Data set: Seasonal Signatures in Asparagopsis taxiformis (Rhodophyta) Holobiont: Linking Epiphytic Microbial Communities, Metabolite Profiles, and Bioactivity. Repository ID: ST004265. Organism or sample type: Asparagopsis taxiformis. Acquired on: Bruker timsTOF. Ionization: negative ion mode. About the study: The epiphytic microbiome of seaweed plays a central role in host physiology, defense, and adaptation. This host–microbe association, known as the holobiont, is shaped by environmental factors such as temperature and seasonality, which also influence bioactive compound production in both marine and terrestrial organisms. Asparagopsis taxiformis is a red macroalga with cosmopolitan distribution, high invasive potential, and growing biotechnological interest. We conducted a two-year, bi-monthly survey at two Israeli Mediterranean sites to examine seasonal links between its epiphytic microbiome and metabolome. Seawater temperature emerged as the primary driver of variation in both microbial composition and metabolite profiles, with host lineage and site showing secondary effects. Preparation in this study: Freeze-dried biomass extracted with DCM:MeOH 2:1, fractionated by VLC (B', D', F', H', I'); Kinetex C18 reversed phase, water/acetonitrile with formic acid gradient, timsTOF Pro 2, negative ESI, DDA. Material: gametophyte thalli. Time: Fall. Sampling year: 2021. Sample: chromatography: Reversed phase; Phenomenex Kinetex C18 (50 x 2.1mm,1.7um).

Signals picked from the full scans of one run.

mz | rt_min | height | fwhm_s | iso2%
250.7534 | 5.71 | 1.8e3 | 19 | -
252.7513 | 5.71 | 1.8e3 | 14 | -
336.7538 | 5.71 | 1.7e3 | 7 | -
624.5976 | 5.71 | 1.6e3 | 19 | -
338.8522 | 5.71 | 1.5e3 | 9 | -
404.7034 | 5.74 | 5.8e3 | 13 | -
327.1997 | 5.74 | 4.3e3 | 18 | -
400.7073 | 5.74 | 4.2e3 | 12 | -
336.8538 | 5.74 | 2.6e3 | 7 | -
536.6811 | 5.76 | 6.8e3 | 5 | -
456.7555 | 5.76 | 4.9e3 | 7 | -
462.7505 | 5.76 | 4.1e3 | 8 | -
404.7445 | 5.76 | 1.8e3 | 22 | -
528.6777 | 5.79 | 6.4e3 | 8 | -
488.7646 | 5.79 | 4.4e3 | 8 | -
490.7622 | 5.79 | 4.2e3 | 10 | -
410.8363 | 5.79 | 4.1e3 | 16 | -
530.6761 | 5.79 | 4.0e3 | 8 | -
458.6550 | 5.79 | 2.8e3 | 21 | -
460.6538 | 5.79 | 2.7e3 | 8 | -
718.5230 | 5.79 | 2.5e3 | 11 | -
720.5210 | 5.79 | 1.6e3 | 8 | -
420.8312 | 5.79 | 1.4e3 | 8 | -
632.5999 | 5.79 | 1.2e3 | 12 | -
324.7550 | 5.82 | 6.7e3 | 62 | -
526.6799 | 5.82 | 4.5e3 | 16 | -
422.8266 | 5.82 | 3.9e3 | 11 | -
424.8245 | 5.82 | 3.2e3 | 11 | -
161.1001 | 5.82 | 1.6e3 | 24 | -
484.6876 | 5.82 | 1.6e3 | 7 | -
504.6370 | 5.82 | 1.6e3 | 20 | -
160.9216 | 5.82 | 1.2e3 | 19 | -
590.5805 | 5.85 | 6.7e3 | 10 | -
596.5747 | 5.85 | 6.2e3 | 11 | -
930.3383 | 5.85 | 6.2e3 | 10 | -
934.3342 | 5.85 | 6.0e3 | 10 | -
550.5861 | 5.85 | 5.3e3 | 12 | -
650.5980 | 5.85 | 5.2e3 | 18 | -
628.6439 | 5.85 | 4.9e3 | 25 | -
632.6895 | 5.85 | 4.0e3 | 9 | -
